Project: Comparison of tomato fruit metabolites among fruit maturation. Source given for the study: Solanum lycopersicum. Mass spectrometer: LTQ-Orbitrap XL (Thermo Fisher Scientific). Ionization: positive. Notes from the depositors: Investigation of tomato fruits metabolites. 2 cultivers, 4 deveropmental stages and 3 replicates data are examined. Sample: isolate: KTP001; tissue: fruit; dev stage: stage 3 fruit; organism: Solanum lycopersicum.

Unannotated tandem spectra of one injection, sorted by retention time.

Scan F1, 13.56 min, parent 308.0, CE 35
mass	174.9	201.8	208.0	209.0	243.9	245.0	265.8	279.9	290.0	307.9
RelativeIntensity	3	12	5	4	49	6	46	91	8	100

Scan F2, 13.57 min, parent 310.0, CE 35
mass	113.9	201.9	203.8	243.9	245.2	245.9	247.0	267.8	281.9	292.0	309.9
RelativeIntensity	4	4	6	17	5	27	3	42	83	8	100

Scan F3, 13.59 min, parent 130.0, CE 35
mass	83.8	129.8
RelativeIntensity	29	100

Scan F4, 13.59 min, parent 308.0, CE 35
mass	179.0	202.0	209.2	243.9	245.0	265.8	279.8	280.8	290.0	291.0	307.9
RelativeIntensity	3	12	4	45	7	37	85	3	11	3	100

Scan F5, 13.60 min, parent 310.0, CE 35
mass	113.8	202.0	203.9	244.0	245.1	246.0	247.0	267.9	281.9	292.0	310.0
RelativeIntensity	5	7	8	14	4	32	4	36	99	9	100

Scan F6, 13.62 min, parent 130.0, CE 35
mass	83.8	102.0	129.8
RelativeIntensity	28	1	100

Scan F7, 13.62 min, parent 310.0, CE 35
mass	113.9	201.9	203.8	209.0	243.9	245.2	246.0	247.0	267.8	281.9	292.0	309.9
RelativeIntensity	4	5	7	3	15	4	28	3	35	97	8	100

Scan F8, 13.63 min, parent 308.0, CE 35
mass	174.9	179.1	201.9	208.0	243.9	245.0	265.8	279.9	280.9	290.1	291.2	307.9
RelativeIntensity	4	3	12	4	48	4	38	81	4	11	3	100

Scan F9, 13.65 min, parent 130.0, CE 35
mass	83.8	101.9	129.8
RelativeIntensity	29	1	100

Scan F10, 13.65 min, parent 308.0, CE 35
mass	201.8	208.2	209.0	243.9	245.0	262.7	265.8	279.8	290.1	291.0	307.9
RelativeIntensity	13	3	3	49	8	3	43	87	8	3	100

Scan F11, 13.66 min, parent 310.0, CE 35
mass	113.7	201.8	203.8	244.0	245.2	245.9	247.0	267.8	281.9	292.0	309.9
RelativeIntensity	5	3	7	16	4	24	4	40	95	8	100

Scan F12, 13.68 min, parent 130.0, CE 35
mass	83.8	111.9	129.8
RelativeIntensity	25	1	100

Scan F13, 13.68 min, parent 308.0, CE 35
mass	174.8	201.9	207.9	209.0	243.9	245.0	265.9	279.9	281.0	290.1	291.0	307.9
RelativeIntensity	3	17	3	3	49	6	42	90	3	11	3	100

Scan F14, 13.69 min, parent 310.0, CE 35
mass	113.8	201.9	203.8	208.0	209.0	243.9	245.9	247.0	267.8	282.0	291.9	309.9
RelativeIntensity	6	4	9	3	4	16	30	4	42	83	8	100

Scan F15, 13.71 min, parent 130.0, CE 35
mass	83.8	129.8
RelativeIntensity	28	100

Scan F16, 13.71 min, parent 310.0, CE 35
mass	114.0	177.0	201.9	203.8	244.0	245.9	247.0	267.8	281.8	292.1	309.9
RelativeIntensity	4	3	4	7	17	30	4	38	92	8	100

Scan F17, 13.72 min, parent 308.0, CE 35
mass	174.9	178.6	201.9	208.1	243.9	245.0	265.8	279.9	280.9	289.6	290.3	307.9
RelativeIntensity	3	3	12	5	46	7	34	78	3	3	7	100

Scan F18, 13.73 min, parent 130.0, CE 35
mass	83.8	129.9
RelativeIntensity	29	100

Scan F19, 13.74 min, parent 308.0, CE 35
mass	174.8	179.9	201.8	208.0	208.9	243.9	245.0	265.8	279.9	290.0	290.9	307.9
RelativeIntensity	5	3	16	4	3	47	8	41	83	8	4	100

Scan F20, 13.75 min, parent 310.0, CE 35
mass	113.9	202.0	204.0	244.0	245.9	247.0	267.9	281.9	292.1	309.8
RelativeIntensity	6	5	6	14	31	5	38	88	11	100

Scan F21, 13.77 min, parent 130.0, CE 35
mass	83.9	129.9
RelativeIntensity	28	100

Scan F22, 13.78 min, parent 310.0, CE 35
mass	201.8	204.0	209.1	243.9	245.9	247.0	267.8	281.9	292.1	309.9
RelativeIntensity	3	8	3	14	32	4	35	98	6	100

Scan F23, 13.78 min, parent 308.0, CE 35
mass	201.9	207.9	209.0	244.0	245.0	265.8	279.9	290.1	291.1	307.9
RelativeIntensity	12	3	4	47	8	35	83	8	4	100

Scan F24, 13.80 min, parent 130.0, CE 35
mass	83.8	129.8
RelativeIntensity	27	100

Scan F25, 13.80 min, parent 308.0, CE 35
mass	201.9	208.0	208.9	243.9	245.0	265.8	279.9	280.9	290.1	307.9
RelativeIntensity	12	3	4	49	7	37	82	3	7	100

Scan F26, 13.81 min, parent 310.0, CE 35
mass	113.9	201.8	203.9	209.0	243.9	246.0	246.9	267.9	281.9	292.1	309.9
RelativeIntensity	5	4	8	3	16	29	5	36	89	7	100

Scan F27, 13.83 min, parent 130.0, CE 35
mass	83.8	101.9	129.8
RelativeIntensity	28	1	100

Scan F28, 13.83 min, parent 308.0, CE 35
mass	174.9	201.9	208.0	209.0	243.9	244.9	265.9	279.9	290.0	290.9	308.0
RelativeIntensity	2	11	4	4	50	10	42	79	8	5	100

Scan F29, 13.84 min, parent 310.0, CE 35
mass	113.9	201.8	203.9	208.9	243.9	245.2	246.0	247.1	267.9	282.0	292.0	309.9
RelativeIntensity	5	4	7	4	15	3	31	4	35	88	7	100

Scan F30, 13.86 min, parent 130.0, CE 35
mass	83.8	101.9	129.8
RelativeIntensity	28	1	100

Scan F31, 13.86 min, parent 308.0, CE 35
mass	201.9	208.0	208.9	244.0	245.0	265.9	280.0	281.0	289.9	290.8	308.0
RelativeIntensity	12	3	4	53	8	36	83	3	6	3	100

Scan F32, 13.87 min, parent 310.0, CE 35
mass	114.0	201.8	203.8	209.0	244.0	245.8	246.9	267.8	281.9	292.1	310.0
RelativeIntensity	6	5	8	3	17	38	4	33	91	7	100

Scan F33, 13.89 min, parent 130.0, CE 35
mass	83.8	101.9	129.8
RelativeIntensity	28	1	100

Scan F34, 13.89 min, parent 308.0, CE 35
mass	201.8	207.9	209.0	243.9	245.0	265.8	279.9	290.0	291.0	307.9
RelativeIntensity	14	4	4	55	8	35	93	5	4	100

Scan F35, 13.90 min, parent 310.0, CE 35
mass	113.8	201.9	203.8	243.9	245.8	247.0	267.8	281.9	292.0	309.9
RelativeIntensity	5	4	9	17	34	4	38	93	4	100

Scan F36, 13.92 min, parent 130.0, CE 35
mass	83.8	101.9	129.8
RelativeIntensity	29	1	100

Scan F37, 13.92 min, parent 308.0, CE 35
mass	174.9	179.9	201.9	207.9	208.9	243.9	245.0	265.8	279.8	280.9	290.0	290.9	307.9
RelativeIntensity	4	2	11	5	4	50	9	39	79	3	6	5	100

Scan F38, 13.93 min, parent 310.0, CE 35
mass	114.0	201.9	203.9	208.2	209.1	243.9	246.0	246.9	267.9	281.9	292.1	309.9
RelativeIntensity	4	3	7	3	4	15	29	4	37	91	8	100

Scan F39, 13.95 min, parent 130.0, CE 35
mass	83.8	129.8
RelativeIntensity	26	100

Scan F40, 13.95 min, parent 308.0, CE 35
mass	174.9	201.8	207.9	208.9	243.9	245.0	265.8	279.9	290.0	291.0	307.9
RelativeIntensity	3	11	4	5	48	7	38	93	6	3	100

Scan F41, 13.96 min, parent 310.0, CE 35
mass	113.9	202.0	203.8	208.9	243.9	245.8	247.0	267.9	282.0	292.1	309.9
RelativeIntensity	4	3	7	3	15	31	3	38	88	7	100

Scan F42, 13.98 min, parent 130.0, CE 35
mass	83.8	129.9
RelativeIntensity	28	100

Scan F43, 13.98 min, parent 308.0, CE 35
mass	201.9	209.0	243.9	245.0	265.9	279.9	290.1	291.0	307.9
RelativeIntensity	12	3	45	7	36	87	7	4	100

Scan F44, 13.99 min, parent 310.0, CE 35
mass	113.9	201.9	203.9	244.0	245.3	245.9	247.0	267.8	282.0	292.1	309.9
RelativeIntensity	4	5	8	15	4	28	5	42	97	7	100

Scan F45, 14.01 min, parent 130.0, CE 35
mass	83.8	129.9
RelativeIntensity	29	100

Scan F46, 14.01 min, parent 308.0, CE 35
mass	174.9	201.9	207.9	209.0	243.9	245.0	265.9	279.9	290.0	290.9	308.0
RelativeIntensity	3	12	4	3	39	10	37	90	7	3	100

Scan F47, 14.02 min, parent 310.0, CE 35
mass	113.9	201.9	203.9	208.0	243.9	245.2	245.9	246.9	267.8	281.8	292.0	309.9
RelativeIntensity	4	5	7	3	12	5	23	5	34	86	6	100

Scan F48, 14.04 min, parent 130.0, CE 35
mass	83.8	112.0	129.8
RelativeIntensity	27	1	100

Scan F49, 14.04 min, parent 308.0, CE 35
mass	201.9	208.0	208.9	243.9	245.1	265.9	279.9	280.9	290.0	290.8	307.9
RelativeIntensity	15	4	3	47	9	36	85	3	10	3	100

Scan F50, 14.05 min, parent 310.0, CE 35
mass	113.9	201.9	203.8	211.0	243.9	245.9	247.1	267.8	281.9	292.0	309.9
RelativeIntensity	4	4	7	3	14	31	5	36	86	8	100

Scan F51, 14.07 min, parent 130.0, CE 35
mass	83.8	102.0	129.9
RelativeIntensity	26	1	100

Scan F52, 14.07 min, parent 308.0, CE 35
mass	175.0	201.9	208.0	209.0	243.9	244.9	265.8	279.9	281.0	290.1	291.1	308.0
RelativeIntensity	4	9	3	6	55	7	40	82	4	8	4	100

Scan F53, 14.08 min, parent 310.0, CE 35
mass	114.0	201.9	203.9	243.9	245.8	247.0	267.8	281.9	292.0	309.8
RelativeIntensity	4	4	6	14	35	5	36	96	10	100

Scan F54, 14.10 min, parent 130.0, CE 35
mass	83.8	101.9	129.9
RelativeIntensity	26	1	100

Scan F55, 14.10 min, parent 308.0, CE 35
mass	174.9	201.8	207.9	209.0	243.9	245.0	265.8	279.9	281.0	290.0	290.9	307.9
RelativeIntensity	4	15	3	4	44	9	44	95	4	10	4	100

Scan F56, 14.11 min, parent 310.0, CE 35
mass	113.8	201.9	203.9	210.1	243.9	245.9	247.0	267.8	281.9	292.0	309.9
RelativeIntensity	5	4	8	3	16	33	3	34	92	6	100

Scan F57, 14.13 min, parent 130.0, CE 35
mass	83.8	101.8	129.8
RelativeIntensity	28	1	100

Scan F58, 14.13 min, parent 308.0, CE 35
mass	201.8	208.0	209.1	243.9	245.0	265.8	279.8	281.0	290.0	307.9
RelativeIntensity	16	4	3	51	6	46	87	3	8	100

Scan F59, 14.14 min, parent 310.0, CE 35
mass	113.9	201.8	203.9	208.9	244.0	245.3	246.0	247.0	266.1	267.8	268.6	281.9	291.9	310.0
RelativeIntensity	6	4	7	3	17	5	29	5	5	34	3	100	7	96

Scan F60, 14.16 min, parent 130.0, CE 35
mass	83.8	129.8
RelativeIntensity	25	100

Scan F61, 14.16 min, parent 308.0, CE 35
mass	202.0	208.0	243.9	244.9	265.8	279.9	290.0	290.9	308.0
RelativeIntensity	12	4	44	9	32	78	8	5	100

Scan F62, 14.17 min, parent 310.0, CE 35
mass	113.9	202.0	203.8	243.9	246.0	247.0	266.1	267.8	281.9	292.0	309.9
RelativeIntensity	5	4	9	15	30	4	3	37	89	8	100

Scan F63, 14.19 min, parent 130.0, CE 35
mass	83.8	129.8
RelativeIntensity	27	100

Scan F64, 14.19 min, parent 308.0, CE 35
mass	175.0	201.9	208.0	208.9	244.0	245.0	265.9	280.0	281.0	290.0	290.9	307.9
RelativeIntensity	3	12	3	3	44	10	37	76	3	6	3	100

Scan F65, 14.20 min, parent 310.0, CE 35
mass	114.0	201.9	203.9	244.0	245.8	246.9	265.0	266.2	267.9	281.9	292.1	309.9
RelativeIntensity	5	4	7	18	32	4	3	3	32	93	9	100

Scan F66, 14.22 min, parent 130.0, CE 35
mass	83.8	101.9	129.9
RelativeIntensity	28	1	100

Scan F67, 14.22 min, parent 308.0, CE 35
mass	174.6	201.8	207.9	208.9	243.9	245.0	265.8	279.8	280.9	289.9	290.9	308.0
RelativeIntensity	3	13	4	6	47	5	41	93	4	9	4	100

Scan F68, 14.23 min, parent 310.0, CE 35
mass	113.9	201.8	203.9	243.9	245.0	245.9	247.0	266.1	267.9	269.0	281.9	292.1	309.9
RelativeIntensity	5	3	11	13	3	33	6	3	40	3	91	7	100

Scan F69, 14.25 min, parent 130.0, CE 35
mass	83.8	112.0	129.8
RelativeIntensity	27	1	100

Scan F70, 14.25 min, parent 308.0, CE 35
mass	174.8	201.9	208.0	209.0	244.0	245.1	265.9	272.3	279.9	281.0	290.0	291.0	307.9
RelativeIntensity	3	12	4	5	48	7	39	3	86	3	9	3	100

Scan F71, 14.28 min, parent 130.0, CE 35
mass	83.8	101.9	129.9
RelativeIntensity	20	1	100

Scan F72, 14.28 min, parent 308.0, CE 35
mass	201.9	208.0	209.0	244.0	245.0	265.8	279.9	290.0	290.9	307.9
RelativeIntensity	12	4	4	47	8	37	91	4	6	100

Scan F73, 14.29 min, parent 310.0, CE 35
mass	113.9	201.9	203.9	207.9	243.9	245.9	247.0	267.8	268.9	281.9	292.2	309.8
RelativeIntensity	5	5	8	3	17	33	5	37	3	96	9	100

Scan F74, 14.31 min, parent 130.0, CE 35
mass	83.8	101.9	129.8
RelativeIntensity	28	1	100

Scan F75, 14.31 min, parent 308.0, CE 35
mass	174.9	179.1	201.9	207.9	209.0	243.9	245.0	265.7	279.8	280.9	290.0	307.9
RelativeIntensity	3	3	11	3	4	54	8	37	80	3	9	100

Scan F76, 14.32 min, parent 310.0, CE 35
mass	114.0	202.0	203.9	244.0	245.8	247.0	266.1	267.8	281.9	292.0	310.0
RelativeIntensity	3	3	8	14	33	5	3	39	89	7	100

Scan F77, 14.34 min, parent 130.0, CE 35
mass	83.8	129.8
RelativeIntensity	26	100

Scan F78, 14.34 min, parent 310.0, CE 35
mass	114.0	201.8	203.8	243.9	245.9	247.0	266.1	267.8	281.9	292.0	309.9
RelativeIntensity	3	4	9	15	29	4	4	38	95	6	100

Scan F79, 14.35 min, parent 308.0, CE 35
mass	201.9	208.9	243.9	245.0	265.8	279.9	290.0	290.9	307.9
RelativeIntensity	10	3	51	7	34	81	6	3	100

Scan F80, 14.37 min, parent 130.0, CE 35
mass	83.8	102.0	129.8
RelativeIntensity	29	1	100

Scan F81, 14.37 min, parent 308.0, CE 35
mass	174.9	201.8	208.0	209.0	243.9	245.0	265.9	279.9	281.0	290.1	291.1	307.9
RelativeIntensity	3	12	4	4	46	9	34	80	4	8	5	100

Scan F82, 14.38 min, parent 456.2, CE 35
mass	143.8	162.0	186.0	204.0	276.1	294.0	306.1	324.1	336.0	420.0	438.1
RelativeIntensity	6	7	7	38	6	25	12	26	6	6	100

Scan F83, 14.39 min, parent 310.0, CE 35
mass	113.9	201.8	203.9	243.9	245.4	246.0	247.0	266.2	267.9	282.0	292.0	309.9
RelativeIntensity	5	4	7	13	5	27	4	5	34	93	7	100

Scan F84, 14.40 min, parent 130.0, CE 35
mass	83.8	101.9	129.8
RelativeIntensity	26	1	100

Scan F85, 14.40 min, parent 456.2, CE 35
mass	143.9	162.0	186.1	203.9	276.0	294.0	306.0	324.1	336.0	420.1	438.0
RelativeIntensity	4	11	6	44	7	33	15	26	7	8	100

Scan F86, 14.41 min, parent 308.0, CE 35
mass	174.8	201.9	207.8	209.0	243.9	245.0	265.8	279.9	290.1	291.1	307.9
RelativeIntensity	3	13	3	3	49	9	42	83	7	7	100

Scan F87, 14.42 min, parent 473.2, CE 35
mass	438.1	455.4	456.0
RelativeIntensity	6	11	100

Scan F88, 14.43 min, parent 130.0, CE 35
mass	83.8	129.9
RelativeIntensity	27	100

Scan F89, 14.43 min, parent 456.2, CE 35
mass	144.0	162.0	186.0	204.0	276.0	294.0	306.0	324.0	336.0	366.1	420.1	438.1
RelativeIntensity	4	10	5	40	8	29	18	27	6	3	7	100

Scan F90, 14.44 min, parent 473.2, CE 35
mass	438.2	455.4	456.0
RelativeIntensity	6	9	100

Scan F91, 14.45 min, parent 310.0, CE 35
mass	113.9	201.9	203.8	209.0	243.9	245.3	246.0	247.0	267.9	281.9	292.0	309.9
RelativeIntensity	5	3	8	3	15	6	29	5	36	94	9	100
